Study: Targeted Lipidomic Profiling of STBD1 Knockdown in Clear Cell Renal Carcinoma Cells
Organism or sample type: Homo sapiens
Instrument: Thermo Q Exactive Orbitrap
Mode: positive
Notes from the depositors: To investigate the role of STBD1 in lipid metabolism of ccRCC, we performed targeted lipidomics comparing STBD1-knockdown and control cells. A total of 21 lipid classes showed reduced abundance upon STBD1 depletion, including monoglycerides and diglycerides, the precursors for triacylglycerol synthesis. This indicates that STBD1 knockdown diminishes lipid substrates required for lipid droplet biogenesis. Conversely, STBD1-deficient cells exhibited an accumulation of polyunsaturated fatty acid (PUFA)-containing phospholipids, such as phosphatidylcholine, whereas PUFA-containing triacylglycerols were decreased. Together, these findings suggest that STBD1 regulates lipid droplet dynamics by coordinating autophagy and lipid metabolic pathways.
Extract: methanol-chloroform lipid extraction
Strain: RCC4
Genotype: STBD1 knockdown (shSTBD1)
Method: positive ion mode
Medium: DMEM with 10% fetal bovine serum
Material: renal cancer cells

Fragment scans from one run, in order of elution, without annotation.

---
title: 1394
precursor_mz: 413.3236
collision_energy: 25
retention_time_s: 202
mz: [120.8966, 142.1618, 149.0743, 294.2799, 336.2893, 413.3221]
intensity: [6, 6, 32, 7, 28, 100]

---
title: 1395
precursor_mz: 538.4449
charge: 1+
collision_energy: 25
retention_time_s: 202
mz: [76.5732, 90.3186, 97.4836, 115.3092, 124.4243, 151.0173, 152.2592, 195.2971, 380.7527, 538.4434]
intensity: [48, 52, 100, 51, 64, 53, 49, 52, 59, 73]

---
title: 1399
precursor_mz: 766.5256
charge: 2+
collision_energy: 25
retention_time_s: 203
mz: [80.4978, 93.4151, 97.4846, 128.4881, 133.0866, 138.6752, 227.1999, 228.2043, 317.6190, 825.2665, 967.0567]
intensity: [10, 11, 19, 11, 17, 13, 100, 17, 13, 15, 13]

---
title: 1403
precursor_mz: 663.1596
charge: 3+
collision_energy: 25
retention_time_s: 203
mz: [97.4820, 115.0760, 117.0911, 146.6292, 157.1229, 175.1326, 248.1831, 303.5980, 495.2652, 551.3298, 580.6915, 580.7711, 607.3871, 1848.1802]
intensity: [34, 30, 43, 18, 24, 37, 19, 19, 63, 100, 54, 19, 52, 25]

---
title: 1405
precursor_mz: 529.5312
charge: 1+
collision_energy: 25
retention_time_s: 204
mz: [104.1075, 184.0733, 228.2320, 256.2636]
intensity: [6, 7, 3, 100]

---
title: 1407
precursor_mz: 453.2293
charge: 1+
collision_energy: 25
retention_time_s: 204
mz: [102.1283]
intensity: [100]

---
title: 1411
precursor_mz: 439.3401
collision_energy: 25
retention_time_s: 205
mz: [88.1128, 102.1283, 240.2752, 386.1425, 439.3401]
intensity: [28, 75, 5, 4, 100]

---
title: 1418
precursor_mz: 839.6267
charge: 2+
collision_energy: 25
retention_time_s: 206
mz: [87.0447, 97.4837, 99.0811, 101.0967, 108.0863, 115.0758, 117.0913, 137.1068, 157.1227, 175.1328, 179.7446, 184.0737, 233.1751, 291.2175]
intensity: [35, 10, 32, 21, 39, 39, 100, 14, 28, 70, 11, 12, 37, 17]

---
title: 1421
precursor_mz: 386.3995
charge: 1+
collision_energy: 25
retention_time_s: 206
mz: [97.4795, 97.4846, 115.3188, 115.6548, 127.3278, 153.3769, 156.7912, 179.6868, 219.6895, 238.6732, 386.3991]
intensity: [7, 15, 6, 6, 6, 6, 6, 6, 7, 6, 100]

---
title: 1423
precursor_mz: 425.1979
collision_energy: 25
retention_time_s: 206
mz: [88.1128, 90.9769, 94.1183, 102.1283, 117.1537, 220.9346, 307.3703]
intensity: [98, 63, 36, 37, 31, 100, 34]

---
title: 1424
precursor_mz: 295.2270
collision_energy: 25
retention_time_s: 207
mz: [164.9204, 216.0601, 266.8924, 277.2175, 295.2252]
intensity: [37, 30, 100, 38, 51]

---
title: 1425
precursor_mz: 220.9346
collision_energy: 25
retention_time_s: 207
mz: [82.0119, 90.9773, 92.9532]
intensity: [5, 100, 5]

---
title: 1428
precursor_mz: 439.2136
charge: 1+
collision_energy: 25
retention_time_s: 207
mz: [88.1127, 102.1283, 369.9942]
intensity: [53, 100, 12]

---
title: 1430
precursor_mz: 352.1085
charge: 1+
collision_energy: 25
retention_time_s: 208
mz: [102.1283, 115.0668, 133.0412, 160.9054, 337.3193]
intensity: [100, 8, 7, 8, 7]

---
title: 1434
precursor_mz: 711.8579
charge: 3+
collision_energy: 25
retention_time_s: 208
mz: [97.4818, 111.5828, 115.0758, 117.0914, 129.2318, 157.1230, 175.1328, 233.1745, 363.6632, 369.6703, 378.4111, 385.2339, 501.3110, 1697.3958]
intensity: [78, 54, 49, 100, 40, 42, 76, 46, 44, 44, 44, 56, 45, 54]

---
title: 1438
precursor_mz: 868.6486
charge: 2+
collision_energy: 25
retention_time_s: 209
mz: [87.0447, 97.4807, 99.0809, 101.0966, 108.0859, 115.0758, 117.0913, 157.1225, 175.1333, 204.1537, 215.1638, 233.1745, 291.2165, 926.7263]
intensity: [30, 20, 25, 16, 20, 43, 100, 20, 62, 8, 11, 30, 9, 8]

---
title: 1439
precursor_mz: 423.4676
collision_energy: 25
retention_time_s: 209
mz: [87.0971, 237.8375, 285.3491, 423.4672]
intensity: [3, 3, 3, 100]

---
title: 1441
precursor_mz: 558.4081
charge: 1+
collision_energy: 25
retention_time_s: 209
mz: [102.1282, 147.9755, 435.1300, 463.4333, 542.7866]
intensity: [100, 6, 5, 6, 6]

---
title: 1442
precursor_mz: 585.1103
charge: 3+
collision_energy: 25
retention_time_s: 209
mz: [77.0953, 97.4831, 108.0859, 117.0914, 130.4694, 130.6308, 175.1333, 184.5561, 233.1759, 302.6811, 398.4234, 408.7862, 1274.7047, 1480.2299]
intensity: [43, 84, 44, 100, 29, 35, 52, 38, 42, 30, 37, 41, 40, 37]

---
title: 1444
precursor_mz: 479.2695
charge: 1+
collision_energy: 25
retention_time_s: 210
mz: [81.0549, 250.9026, 412.7756, 463.4526, 479.2677]
intensity: [5, 6, 6, 6, 100]

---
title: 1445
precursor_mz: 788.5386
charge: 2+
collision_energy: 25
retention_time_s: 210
mz: [89.0604, 97.4809, 104.0989, 133.0855, 135.7149, 137.9682, 177.1137, 184.0743, 227.2006, 298.5186, 364.8636, 393.4267, 1293.0283, 1387.6656]
intensity: [21, 11, 9, 22, 8, 9, 10, 11, 100, 9, 10, 8, 12, 12]

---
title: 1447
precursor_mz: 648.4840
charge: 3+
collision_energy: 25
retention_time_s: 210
mz: [83.6413, 97.4832, 109.3362, 117.0913, 140.8311, 175.1326, 197.4614, 202.0976, 465.5808, 469.2531, 580.6778, 580.7598, 945.0536, 1112.7600]
intensity: [26, 44, 24, 74, 24, 32, 24, 26, 24, 22, 100, 25, 26, 23]

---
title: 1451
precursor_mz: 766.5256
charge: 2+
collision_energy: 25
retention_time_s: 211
mz: [82.6845, 89.0601, 97.4825, 133.0866, 216.0281, 227.2008, 307.8513, 328.0618, 672.6234, 779.3336, 858.0734, 1085.0930, 1279.9528, 1334.4900]
intensity: [8, 15, 12, 10, 7, 100, 8, 8, 9, 8, 8, 8, 10, 9]

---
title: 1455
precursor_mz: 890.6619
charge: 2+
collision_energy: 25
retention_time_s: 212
mz: [78.6978, 85.7579, 97.4812, 117.0912, 119.0316, 119.0400, 135.1737, 175.1335, 179.9525, 228.1519, 406.3547, 600.3731, 997.4200, 1763.7878]
intensity: [29, 27, 92, 100, 32, 38, 34, 59, 32, 40, 32, 42, 32, 36]

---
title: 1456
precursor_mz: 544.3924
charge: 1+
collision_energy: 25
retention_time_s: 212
mz: [78.7890, 88.1128, 97.4831, 403.8490, 470.1975]
intensity: [14, 100, 35, 18, 14]

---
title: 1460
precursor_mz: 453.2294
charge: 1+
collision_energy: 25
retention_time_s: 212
mz: [82.0545, 102.1283, 313.1310, 370.2990, 397.2374]
intensity: [4, 100, 5, 4, 4]

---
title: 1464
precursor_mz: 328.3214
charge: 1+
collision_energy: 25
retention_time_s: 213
mz: [91.9213, 140.0647, 311.2943, 328.3203]
intensity: [33, 34, 64, 100]

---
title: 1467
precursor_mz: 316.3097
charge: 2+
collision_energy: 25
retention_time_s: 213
mz: [91.7326, 97.4831, 99.7303, 114.9648, 119.7520, 140.1433, 143.8633, 181.1974, 266.8931, 279.7639, 316.3100, 492.4749, 493.4749, 518.4899]
intensity: [6, 13, 7, 7, 8, 46, 7, 8, 39, 10, 20, 100, 21, 16]

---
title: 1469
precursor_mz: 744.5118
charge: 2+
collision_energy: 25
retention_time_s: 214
mz: [75.2514, 81.6871, 89.0603, 97.4788, 97.4843, 133.0862, 208.2141, 227.2005, 369.9422, 567.5501, 580.6699, 580.7444, 919.0647, 1297.7766]
intensity: [9, 11, 32, 12, 12, 22, 10, 100, 11, 9, 14, 12, 9, 11]

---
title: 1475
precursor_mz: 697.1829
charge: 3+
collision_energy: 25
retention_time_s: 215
mz: [84.7093, 97.4798, 97.4854, 117.0913, 156.6335, 157.1232, 175.1330, 177.4352, 201.5256, 439.1920, 485.2361, 635.0003, 739.7874, 1697.2416]
intensity: [31, 64, 39, 100, 31, 33, 36, 35, 30, 35, 33, 33, 35, 39]

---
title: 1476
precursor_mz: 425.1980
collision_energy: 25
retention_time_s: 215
mz: [88.1127, 115.8985, 156.0324, 220.9363, 231.8769, 288.9211]
intensity: [100, 60, 57, 94, 61, 78]

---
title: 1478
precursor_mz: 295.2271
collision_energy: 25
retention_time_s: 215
mz: [85.9129, 90.9773, 109.1020, 164.9205, 205.7941, 214.7740, 266.8929, 295.2248]
intensity: [42, 68, 48, 89, 41, 41, 100, 75]

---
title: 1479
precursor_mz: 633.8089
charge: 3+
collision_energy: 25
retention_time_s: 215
mz: [90.6188, 97.4816, 117.0911, 129.1175, 541.8313, 567.5527]
intensity: [50, 51, 100, 47, 52, 53]

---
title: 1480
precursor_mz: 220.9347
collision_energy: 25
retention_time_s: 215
mz: [90.9772, 95.0861, 124.8518]
intensity: [100, 10, 9]

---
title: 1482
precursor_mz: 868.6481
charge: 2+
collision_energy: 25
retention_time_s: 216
mz: [87.0449, 97.4837, 99.0812, 101.0968, 108.0864, 115.0756, 117.0914, 157.1225, 159.1389, 175.1331, 195.1498, 204.1540, 233.1749, 692.3997]
intensity: [32, 18, 21, 20, 23, 43, 100, 27, 7, 64, 9, 8, 39, 7]

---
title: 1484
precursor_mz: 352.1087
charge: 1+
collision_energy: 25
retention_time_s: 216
mz: [97.4823, 102.1284, 126.0603, 143.2146, 171.2345, 190.6237]
intensity: [16, 100, 7, 6, 7, 7]

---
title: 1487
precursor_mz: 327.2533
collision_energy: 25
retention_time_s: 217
mz: [81.0706, 89.0606, 95.0859, 109.1019, 127.1116, 327.2517]
intensity: [51, 51, 36, 40, 46, 100]

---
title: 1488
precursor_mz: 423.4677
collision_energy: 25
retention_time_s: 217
mz: [114.9342, 356.1919, 423.4666]
intensity: [6, 7, 100]

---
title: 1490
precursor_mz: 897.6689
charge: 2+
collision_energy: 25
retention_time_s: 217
mz: [87.0447, 99.0810, 108.0856, 115.0753, 117.0913, 137.1063, 157.1226, 175.1327, 233.1753, 392.7236, 703.7675, 1225.6500, 1387.6455, 1554.4888]
intensity: [27, 29, 26, 68, 100, 17, 24, 65, 35, 17, 18, 17, 18, 16]

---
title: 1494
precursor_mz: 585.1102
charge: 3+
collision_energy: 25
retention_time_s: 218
mz: [87.0448, 91.8923, 94.2506, 97.4805, 98.5978, 108.0863, 115.0759, 117.0914, 175.1330, 233.1760, 444.4139]
intensity: [29, 33, 35, 70, 31, 57, 51, 100, 70, 41, 36]

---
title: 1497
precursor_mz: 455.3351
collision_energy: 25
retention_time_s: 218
mz: [145.0741, 262.2639, 429.0345, 438.2191, 455.3351]
intensity: [10, 11, 11, 12, 100]

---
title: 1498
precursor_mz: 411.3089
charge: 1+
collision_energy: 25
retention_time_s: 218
mz: [142.1231, 165.7993, 189.1622, 239.1806, 411.3088]
intensity: [10, 11, 8, 9, 100]

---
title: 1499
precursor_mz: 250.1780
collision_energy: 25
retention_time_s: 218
mz: [78.0910, 81.9311, 99.0855, 164.9308, 218.8417, 241.9872, 250.1780]
intensity: [6, 6, 6, 7, 7, 9, 100]

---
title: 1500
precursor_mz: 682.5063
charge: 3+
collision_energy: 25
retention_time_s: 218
mz: [82.0808, 84.3314, 92.1540, 94.1369, 97.4805, 97.4860, 98.1686, 112.1068, 117.0910, 164.2091, 306.2743, 606.6418, 713.6833, 1345.7867]
intensity: [31, 35, 29, 30, 100, 34, 31, 32, 68, 31, 36, 36, 33, 38]

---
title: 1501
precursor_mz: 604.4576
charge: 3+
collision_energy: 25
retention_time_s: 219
mz: [79.9792, 94.3052, 97.4832, 103.1196, 117.0915, 173.4629, 233.1749, 307.0409, 357.9879, 588.2153, 734.2208, 1421.9174, 1703.0978]
intensity: [51, 55, 92, 51, 100, 67, 87, 62, 64, 88, 64, 72, 71]

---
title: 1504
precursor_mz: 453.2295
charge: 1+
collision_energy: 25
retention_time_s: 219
mz: [102.1283, 130.0099, 256.8351, 316.8709, 413.0836, 425.7951]
intensity: [100, 3, 3, 6, 4, 3]

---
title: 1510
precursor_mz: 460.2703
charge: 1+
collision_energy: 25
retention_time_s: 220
mz: [119.0860, 288.7020, 346.7000, 433.3179]
intensity: [100, 26, 23, 24]

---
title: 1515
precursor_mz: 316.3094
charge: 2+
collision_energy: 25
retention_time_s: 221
mz: [89.9524, 97.4826, 140.1434, 194.1965, 202.2870, 248.8810, 266.8942, 316.3110, 450.5291, 486.5002, 492.4751, 493.4768, 518.4896, 519.4955]
intensity: [5, 8, 46, 5, 5, 6, 30, 37, 5, 5, 100, 18, 21, 6]

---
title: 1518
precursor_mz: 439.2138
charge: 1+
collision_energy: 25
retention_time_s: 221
mz: [88.1127, 102.1283, 198.7743, 260.0527]
intensity: [32, 100, 8, 8]

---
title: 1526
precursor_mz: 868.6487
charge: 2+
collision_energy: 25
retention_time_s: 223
mz: [87.0447, 97.4823, 99.0809, 108.0861, 115.0759, 117.0913, 157.1224, 175.1331, 215.1630, 233.1749, 441.2740, 935.2448, 936.3417, 967.6899]
intensity: [46, 13, 24, 18, 49, 100, 27, 69, 13, 41, 12, 13, 12, 12]

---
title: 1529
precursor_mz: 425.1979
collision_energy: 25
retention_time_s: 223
mz: [88.1128, 90.9772, 101.8629, 102.1286, 169.1284, 220.9349, 269.0461, 288.9233, 367.6967, 410.2896]
intensity: [100, 52, 26, 34, 30, 85, 32, 48, 31, 32]

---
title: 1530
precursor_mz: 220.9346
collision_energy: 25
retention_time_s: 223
mz: [90.9773, 203.1433, 203.1787]
intensity: [100, 8, 8]

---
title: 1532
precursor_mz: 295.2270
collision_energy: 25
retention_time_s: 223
mz: [82.0268, 83.0858, 123.1168, 164.9208, 266.8931, 295.2263]
intensity: [34, 40, 41, 57, 91, 100]

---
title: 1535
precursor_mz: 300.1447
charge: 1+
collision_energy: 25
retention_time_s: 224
mz: [94.7865, 97.4831, 120.5288, 172.0980, 272.7542, 300.1445]
intensity: [6, 8, 7, 6, 6, 100]

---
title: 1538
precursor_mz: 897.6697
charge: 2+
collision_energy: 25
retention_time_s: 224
mz: [81.0711, 87.0446, 97.4803, 99.0808, 101.0964, 108.0861, 115.0758, 117.0913, 157.1219, 166.1276, 175.1329, 233.1750, 711.5585, 996.6098]
intensity: [10, 28, 11, 19, 13, 24, 46, 100, 14, 13, 58, 27, 9, 9]

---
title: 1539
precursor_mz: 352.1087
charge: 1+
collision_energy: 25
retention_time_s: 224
mz: [102.1283, 111.9012, 151.1206, 202.8990]
intensity: [100, 4, 5, 4]

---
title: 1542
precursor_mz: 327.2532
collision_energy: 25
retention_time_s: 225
mz: [81.0707, 89.0606, 127.1123, 135.1170, 146.9819, 268.1339, 327.2522]
intensity: [53, 74, 98, 58, 53, 44, 100]

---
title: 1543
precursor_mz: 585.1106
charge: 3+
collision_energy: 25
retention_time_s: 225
mz: [97.4798, 97.4849, 256.2619, 312.3277, 340.2348, 676.2076, 1030.3849, 1138.8763]
intensity: [82, 84, 98, 100, 60, 74, 70, 73]

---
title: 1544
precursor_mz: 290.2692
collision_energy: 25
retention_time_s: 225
mz: [90.9156, 90.9770, 206.9080, 242.2479, 290.2685]
intensity: [6, 8, 7, 13, 100]

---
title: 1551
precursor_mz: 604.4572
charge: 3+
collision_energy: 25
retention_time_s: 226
mz: [97.4798, 97.4852, 99.0809, 108.0863, 117.0915, 118.7771, 142.5829, 175.1333, 233.1748, 604.4610, 1468.6274, 1534.1534, 1661.0990, 1701.5105]
intensity: [51, 41, 34, 37, 100, 33, 34, 58, 43, 83, 35, 36, 41, 35]

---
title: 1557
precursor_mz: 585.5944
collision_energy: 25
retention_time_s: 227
mz: [256.2643, 284.2947, 309.7289, 312.3261, 580.5943, 585.5927]
intensity: [21, 38, 12, 37, 41, 100]

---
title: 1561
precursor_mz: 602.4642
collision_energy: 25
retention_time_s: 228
mz: [155.1711, 256.2629, 300.2895, 493.4428, 602.4624]
intensity: [5, 25, 26, 6, 100]

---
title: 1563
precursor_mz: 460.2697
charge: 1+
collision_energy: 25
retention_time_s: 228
mz: [119.0859, 135.0797, 228.8651, 232.1177, 283.8281, 319.7793]
intensity: [100, 32, 26, 22, 25, 29]

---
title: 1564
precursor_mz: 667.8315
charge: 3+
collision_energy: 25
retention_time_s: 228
mz: [97.4801, 97.4860, 99.0809, 117.0916, 145.1850, 193.9017, 214.0418, 388.8788, 1520.1100, 1607.8562]
intensity: [79, 49, 73, 100, 43, 48, 46, 50, 62, 65]

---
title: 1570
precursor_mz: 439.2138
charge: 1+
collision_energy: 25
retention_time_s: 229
mz: [83.6551, 84.2490, 88.1125, 97.4823, 102.1281, 104.5888, 134.4658, 134.7192, 359.2239]
intensity: [19, 20, 52, 45, 100, 24, 20, 25, 24]

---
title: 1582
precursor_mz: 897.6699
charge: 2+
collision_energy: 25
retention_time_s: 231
mz: [87.0449, 99.0809, 101.0967, 108.0861, 115.0759, 117.0914, 117.2270, 128.2320, 157.1227, 175.1333, 233.1748, 291.2169, 522.5565, 552.4338]
intensity: [54, 32, 26, 16, 46, 100, 8, 9, 33, 63, 46, 10, 9, 8]

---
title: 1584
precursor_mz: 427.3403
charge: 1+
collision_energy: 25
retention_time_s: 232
mz: [86.7706, 87.8483, 97.4831, 194.5194, 381.2680, 427.3408]
intensity: [4, 4, 9, 5, 8, 100]

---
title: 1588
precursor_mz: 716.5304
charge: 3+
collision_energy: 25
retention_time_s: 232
mz: [80.8871, 97.4806, 99.0809, 106.7097, 117.0915, 120.4130, 175.1317, 179.4220, 236.6806, 368.8015, 927.6356, 1121.5416, 1849.9315, 1923.8391]
intensity: [36, 65, 45, 43, 100, 41, 52, 36, 39, 39, 42, 50, 53, 53]

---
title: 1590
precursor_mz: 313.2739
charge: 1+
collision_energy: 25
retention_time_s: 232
mz: [90.9771, 98.0664, 186.9119, 213.8167, 230.1016, 244.8694, 313.2729]
intensity: [52, 39, 75, 38, 47, 59, 100]

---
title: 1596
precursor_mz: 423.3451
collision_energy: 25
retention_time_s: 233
mz: [94.8725, 97.4835, 98.8092, 132.2440, 161.2351, 205.3175, 393.7723, 423.3462]
intensity: [10, 21, 10, 11, 11, 11, 14, 100]

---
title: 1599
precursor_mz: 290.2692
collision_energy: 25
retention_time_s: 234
mz: [90.9773, 155.1490, 242.2487, 290.2682]
intensity: [6, 4, 14, 100]

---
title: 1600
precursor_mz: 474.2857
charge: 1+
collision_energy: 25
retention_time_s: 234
mz: [97.4828, 117.9452, 119.0858, 146.0949, 183.6184]
intensity: [100, 30, 91, 32, 35]

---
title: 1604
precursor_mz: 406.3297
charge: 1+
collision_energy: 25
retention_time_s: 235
mz: [79.9222, 99.0445, 152.9370, 360.3240, 406.3285]
intensity: [6, 6, 6, 100, 84]

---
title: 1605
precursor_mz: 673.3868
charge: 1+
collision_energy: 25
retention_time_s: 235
mz: [117.0914, 209.2204, 220.8624, 243.8809, 253.1311, 265.9985, 279.1110, 292.2131, 339.2870, 494.3275, 514.3514, 595.4094, 621.2000, 673.3862]
intensity: [7, 5, 5, 5, 7, 7, 9, 5, 7, 14, 51, 86, 6, 100]

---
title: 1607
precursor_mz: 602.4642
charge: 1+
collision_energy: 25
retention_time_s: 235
mz: [163.8421, 172.8394, 256.2635, 300.2901, 316.3359, 602.4639]
intensity: [4, 3, 14, 42, 3, 100]

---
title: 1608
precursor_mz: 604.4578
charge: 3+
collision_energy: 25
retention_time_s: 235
mz: [87.0447, 97.4790, 97.4841, 99.0812, 108.0862, 117.0914, 175.1328, 187.6566, 233.1748, 304.7166, 604.4615, 735.5444, 1729.1968]
intensity: [33, 26, 43, 24, 35, 84, 44, 26, 55, 26, 100, 29, 33]

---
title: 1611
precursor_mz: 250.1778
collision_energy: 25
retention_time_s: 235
mz: [152.1438, 218.1715, 241.9878, 250.1783]
intensity: [7, 8, 8, 100]

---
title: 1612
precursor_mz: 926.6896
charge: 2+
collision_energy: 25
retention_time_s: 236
mz: [78.5112, 87.0446, 97.4823, 99.0811, 108.0861, 115.0758, 117.0912, 157.1228, 175.1327, 233.1754, 289.9619, 309.2272, 580.7500, 1852.9006]
intensity: [19, 43, 26, 25, 21, 34, 100, 23, 72, 43, 18, 20, 60, 19]

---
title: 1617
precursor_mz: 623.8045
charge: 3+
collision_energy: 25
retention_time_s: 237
mz: [89.0609, 97.4826, 115.0761, 117.0915, 148.6687, 175.1333, 233.1742, 436.2304, 512.5511, 541.3864, 1004.8422, 1113.9161, 1405.1782, 1757.5181]
intensity: [33, 100, 55, 88, 35, 54, 33, 38, 36, 37, 35, 40, 34, 41]

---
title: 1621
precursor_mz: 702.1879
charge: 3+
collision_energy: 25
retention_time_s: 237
mz: [75.6764, 97.4833, 117.0916, 129.6200, 133.0866, 155.3156, 170.0687, 175.1331, 179.5473, 200.9891, 231.3978, 623.4417, 768.6387, 1958.7675]
intensity: [31, 100, 62, 25, 30, 25, 28, 42, 29, 24, 30, 27, 28, 38]

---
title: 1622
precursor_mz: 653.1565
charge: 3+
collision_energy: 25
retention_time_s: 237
mz: [97.4829, 103.0501, 117.0916, 151.5786, 160.0431, 192.1008, 219.0598, 337.1054, 474.3553, 560.4777, 581.6848, 741.9501, 1073.0214, 1097.4167]
intensity: [88, 43, 100, 42, 82, 43, 49, 74, 53, 47, 45, 54, 56, 50]

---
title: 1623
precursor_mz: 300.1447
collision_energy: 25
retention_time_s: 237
mz: [97.4824, 149.9826, 156.4022, 300.1447]
intensity: [9, 5, 5, 100]

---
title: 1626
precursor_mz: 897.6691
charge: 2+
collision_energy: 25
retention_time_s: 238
mz: [87.0446, 97.4825, 99.0808, 101.0964, 108.0862, 115.0757, 117.0914, 157.1226, 159.1377, 175.1331, 233.1745, 291.2162, 692.6858, 955.4340]
intensity: [31, 9, 20, 15, 22, 39, 100, 18, 10, 54, 35, 9, 7, 7]

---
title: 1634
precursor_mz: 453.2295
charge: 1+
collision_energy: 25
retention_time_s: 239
mz: [102.1283, 226.1792, 339.8945, 401.1014, 436.9089]
intensity: [100, 16, 16, 14, 16]

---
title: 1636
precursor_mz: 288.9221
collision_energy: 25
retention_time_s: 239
mz: [90.9773, 97.4841, 220.9344]
intensity: [100, 8, 41]

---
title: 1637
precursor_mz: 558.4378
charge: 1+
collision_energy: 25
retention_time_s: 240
mz: [256.2635, 558.4373]
intensity: [59, 100]

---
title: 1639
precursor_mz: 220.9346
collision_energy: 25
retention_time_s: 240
mz: [78.7917, 90.9773, 91.2161, 97.4803, 104.9194, 124.4349]
intensity: [3, 100, 5, 4, 3, 4]

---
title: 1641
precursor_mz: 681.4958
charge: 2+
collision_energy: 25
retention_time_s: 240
mz: [87.0448, 89.0603, 97.4843, 106.2273, 123.8244, 133.0863, 177.1122, 475.1182, 627.8643, 828.7849, 905.9478, 1148.1095, 1151.9314, 1283.1196]
intensity: [23, 100, 75, 24, 22, 73, 36, 23, 21, 21, 21, 21, 26, 25]

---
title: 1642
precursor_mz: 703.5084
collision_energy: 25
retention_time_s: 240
mz: [89.0603, 133.0865, 189.8090, 218.8916, 361.4104, 440.7221]
intensity: [100, 75, 27, 32, 29, 37]

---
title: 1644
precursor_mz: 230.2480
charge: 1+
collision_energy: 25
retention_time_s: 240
mz: [97.4839, 103.0539, 230.2481]
intensity: [21, 12, 100]

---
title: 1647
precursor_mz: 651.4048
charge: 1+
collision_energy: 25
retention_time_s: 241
mz: [116.0707, 160.0426, 176.0706, 177.0478, 217.0645, 220.0424, 246.7842, 335.1065, 396.2743, 474.3583, 502.2140]
intensity: [20, 78, 29, 8, 100, 39, 7, 70, 9, 43, 10]
